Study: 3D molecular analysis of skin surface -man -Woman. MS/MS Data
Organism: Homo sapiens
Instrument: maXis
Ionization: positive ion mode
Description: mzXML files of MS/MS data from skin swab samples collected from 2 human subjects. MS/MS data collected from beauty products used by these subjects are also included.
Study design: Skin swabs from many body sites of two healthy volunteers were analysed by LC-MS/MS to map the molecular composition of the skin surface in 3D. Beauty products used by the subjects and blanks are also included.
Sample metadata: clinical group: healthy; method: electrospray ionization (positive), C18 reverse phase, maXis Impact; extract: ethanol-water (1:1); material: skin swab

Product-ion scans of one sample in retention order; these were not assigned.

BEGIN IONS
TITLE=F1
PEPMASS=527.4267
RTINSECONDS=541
112.0475 2
204.8949 2
209.0404 2
238.2747 2
330.9706 2
403.1696 2
439.1626 2
468.8192 2
484.2758 2
490.0871 2
509.1334 2
524.3693 2
525.2877 6
527.4281 100
END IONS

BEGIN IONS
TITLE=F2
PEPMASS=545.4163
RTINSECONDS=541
228.1972 5
243.1220 5
270.9701 8
283.2555 5
301.9624 5
319.1416 5
330.3192 5
378.3343 5
420.2942 6
426.7610 5
436.1941 5
512.3085 8
538.9979 5
545.4176 100
END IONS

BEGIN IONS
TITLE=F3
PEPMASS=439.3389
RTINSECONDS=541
133.0359 30
134.1053 28
190.1631 27
233.7987 21
315.0062 23
326.3886 11
326.8237 11
333.1720 19
348.0792 24
379.6865 24
380.8157 14
411.6530 21
437.2376 67
439.3393 100
END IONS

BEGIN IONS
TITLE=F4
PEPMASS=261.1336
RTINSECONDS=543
135.0047 13
177.0278 13
204.1178 5
217.0629 11
219.1790 4
245.0994 13
259.0749 14
259.1182 8
261.1303 100
END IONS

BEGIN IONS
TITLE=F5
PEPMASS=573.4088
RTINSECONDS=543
118.0774 35
135.0009 28
215.1846 23
283.2754 24
300.9982 23
315.0130 25
376.9689 28
437.2460 24
459.3616 26
484.2974 28
547.3647 29
571.4530 83
571.4583 41
573.4169 100
END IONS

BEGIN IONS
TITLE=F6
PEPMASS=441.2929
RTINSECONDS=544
136.0018 11
270.9854 8
273.0532 11
299.0852 10
344.1953 9
369.2007 12
371.1573 9
371.9629 9
374.2424 9
438.2414 9
438.4914 9
439.2419 21
439.3441 22
441.2961 100
END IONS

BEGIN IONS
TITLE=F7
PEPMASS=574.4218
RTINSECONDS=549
199.1083 59
317.1774 51
359.2583 59
364.8968 49
447.3080 51
465.3962 54
467.1538 56
531.9254 57
551.3585 49
553.4446 74
567.4461 92
571.3258 63
572.3251 56
572.4648 100
END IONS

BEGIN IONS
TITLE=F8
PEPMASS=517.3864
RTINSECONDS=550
135.0057 26
185.0552 24
226.9604 22
234.1154 21
235.1274 20
239.0835 20
270.9757 26
313.9829 23
315.0040 26
315.0381 18
380.3850 21
498.1428 19
515.3521 36
517.3877 100
END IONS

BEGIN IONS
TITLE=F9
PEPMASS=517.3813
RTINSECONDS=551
135.0009 33
173.0867 17
227.9539 20
233.1206 60
255.9409 17
270.9823 36
315.0064 45
316.0103 21
340.9284 19
345.0970 17
485.2886 26
514.4417 21
515.3795 23
517.3843 100
END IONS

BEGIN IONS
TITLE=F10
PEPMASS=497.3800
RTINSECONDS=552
88.9196 5
140.0655 5
226.9508 13
315.0069 6
362.9197 7
415.4052 6
423.1925 6
429.3103 5
438.1672 7
457.3346 6
494.3485 7
495.2560 6
495.5742 5
497.3823 100
END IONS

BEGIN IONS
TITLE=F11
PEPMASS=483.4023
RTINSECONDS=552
127.0767 19
217.1132 28
219.1796 20
373.9774 18
413.2704 27
424.6553 21
441.2896 20
477.2862 20
477.9038 20
480.5569 20
481.2618 64
481.3774 26
481.4167 21
483.4035 100
END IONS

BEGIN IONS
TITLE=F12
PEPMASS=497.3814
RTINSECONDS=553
226.9544 5
255.1425 8
270.3276 8
290.1499 7
298.9582 7
335.3006 5
360.0620 6
362.9225 6
397.0478 7
423.1881 6
455.3124 6
458.9657 9
494.5768 8
497.3810 100
END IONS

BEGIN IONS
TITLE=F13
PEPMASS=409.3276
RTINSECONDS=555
91.0868 5
135.0057 16
135.9995 8
181.7778 5
225.1113 4
252.2357 5
254.7991 7
270.9803 20
288.9272 5
301.8069 6
378.3344 7
404.0653 5
407.3557 5
409.3288 100
END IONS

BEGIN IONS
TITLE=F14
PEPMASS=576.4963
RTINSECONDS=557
223.2758 29
233.0690 36
245.1495 37
311.1119 38
315.0035 28
330.9698 34
343.2361 28
371.1536 28
438.2665 31
442.9492 33
558.2673 35
574.3688 31
574.4199 73
576.4962 100
END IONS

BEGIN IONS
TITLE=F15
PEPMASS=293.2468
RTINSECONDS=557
90.9786 14
102.0918 11
115.1250 9
130.9098 9
141.1106 12
158.9632 19
160.1321 100
162.1370 10
211.9393 11
226.9484 14
273.2162 17
274.2219 11
290.2582 13
293.2429 49
END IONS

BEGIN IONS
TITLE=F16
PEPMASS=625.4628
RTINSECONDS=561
122.0945 12
193.0585 11
270.9772 13
315.0049 19
411.3385 12
456.9683 10
480.4045 12
505.8253 10
553.0839 10
592.5534 10
622.9711 17
623.0135 10
623.7687 10
625.4629 100
END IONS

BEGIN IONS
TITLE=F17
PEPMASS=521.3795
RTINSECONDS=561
210.1094 17
235.1321 11
270.9758 13
287.9000 16
298.3494 12
315.0038 53
383.2939 12
450.9685 15
511.3904 17
516.0589 11
518.2086 14
518.3947 13
519.4080 23
521.3807 100
END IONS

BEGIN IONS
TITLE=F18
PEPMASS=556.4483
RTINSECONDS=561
122.0968 100
123.1015 18
224.9562 17
245.0811 17
272.9515 17
293.2428 27
293.9555 20
313.2675 17
352.8923 19
401.0070 21
491.3747 21
510.1176 19
553.4267 21
554.3784 23
END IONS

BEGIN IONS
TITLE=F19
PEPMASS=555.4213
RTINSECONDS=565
123.1037 8
395.3207 9
452.4024 8
455.2004 8
497.3794 8
509.4077 13
518.3220 9
518.7524 9
552.3660 10
552.6075 9
552.8266 8
553.4410 11
553.6215 8
555.4243 100
END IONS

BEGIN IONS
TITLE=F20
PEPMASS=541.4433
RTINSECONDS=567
135.0027 20
270.9826 43
296.3453 14
338.9617 14
362.9337 13
411.2819 11
463.2817 11
470.3418 13
474.9429 12
510.3513 13
538.5779 13
539.2663 11
539.3229 28
541.4398 100
END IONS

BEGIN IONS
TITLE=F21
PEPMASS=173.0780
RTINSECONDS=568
87.9072 9
116.9579 12
160.0944 10
173.0788 100
END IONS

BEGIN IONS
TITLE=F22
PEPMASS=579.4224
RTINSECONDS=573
242.9329 2
267.1254 3
270.9721 2
315.0169 3
325.1423 2
343.2988 2
353.3117 2
414.2819 2
489.2505 3
543.3870 2
563.4941 2
577.1002 3
577.5060 2
579.4224 100
END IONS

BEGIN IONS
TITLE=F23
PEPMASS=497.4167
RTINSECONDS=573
226.9484 11
227.9538 5
291.8744 4
294.9389 4
295.2739 4
372.9655 4
385.0451 4
430.8698 4
437.3422 4
491.6746 4
495.2456 5
495.3683 4
495.4458 4
497.4189 100
END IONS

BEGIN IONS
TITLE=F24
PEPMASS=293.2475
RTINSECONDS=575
102.0919 15
115.8801 17
122.1012 18
140.1149 15
152.0327 15
158.9638 35
160.1335 100
161.1488 5
162.1051 7
180.9900 14
226.9530 30
273.2081 13
274.2025 2
287.8360 2
END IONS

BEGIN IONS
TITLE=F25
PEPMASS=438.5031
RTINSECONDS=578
128.0877 10
214.2487 10
235.1669 9
242.2942 12
243.9419 11
270.3211 11
270.9854 11
298.3438 10
397.2297 8
413.1725 11
413.3627 8
422.2057 8
436.4799 9
438.5005 100
END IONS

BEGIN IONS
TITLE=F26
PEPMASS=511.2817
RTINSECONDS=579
83.0485 32
111.0681 36
142.9382 100
226.9606 43
232.2072 32
237.0540 26
378.3232 27
469.3343 31
507.9537 33
508.3355 41
508.5863 36
509.4156 26
509.5573 35
511.2824 38
END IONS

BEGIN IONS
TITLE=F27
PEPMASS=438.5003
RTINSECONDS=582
214.2518 9
234.7493 6
240.2672 7
242.2830 15
246.9633 7
269.2521 6
270.3177 6
304.1244 6
314.9923 7
411.1246 7
430.7254 6
430.8534 7
436.7142 8
438.5026 100
END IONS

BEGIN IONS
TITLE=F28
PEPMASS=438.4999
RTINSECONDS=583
184.2088 5
186.2254 5
188.1051 6
214.2523 5
226.2714 5
240.2693 5
242.2858 12
268.2891 5
270.3129 6
298.3445 5
326.1227 5
422.6682 5
436.0697 6
438.5000 100
END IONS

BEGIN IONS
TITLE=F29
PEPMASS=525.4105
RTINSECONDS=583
135.0057 7
183.0249 9
234.8925 7
255.9408 8
264.9297 11
287.1407 9
290.1532 9
362.9679 7
378.3423 7
455.1110 7
522.6019 31
523.3676 7
523.5972 17
525.4103 100
END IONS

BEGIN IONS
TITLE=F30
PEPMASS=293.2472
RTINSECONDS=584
103.0977 20
135.0196 17
143.1272 22
144.0859 20
158.9407 22
158.9669 23
160.1352 100
160.2010 20
161.1378 29
203.9105 17
226.9533 17
235.1763 18
273.2310 22
293.2430 94
END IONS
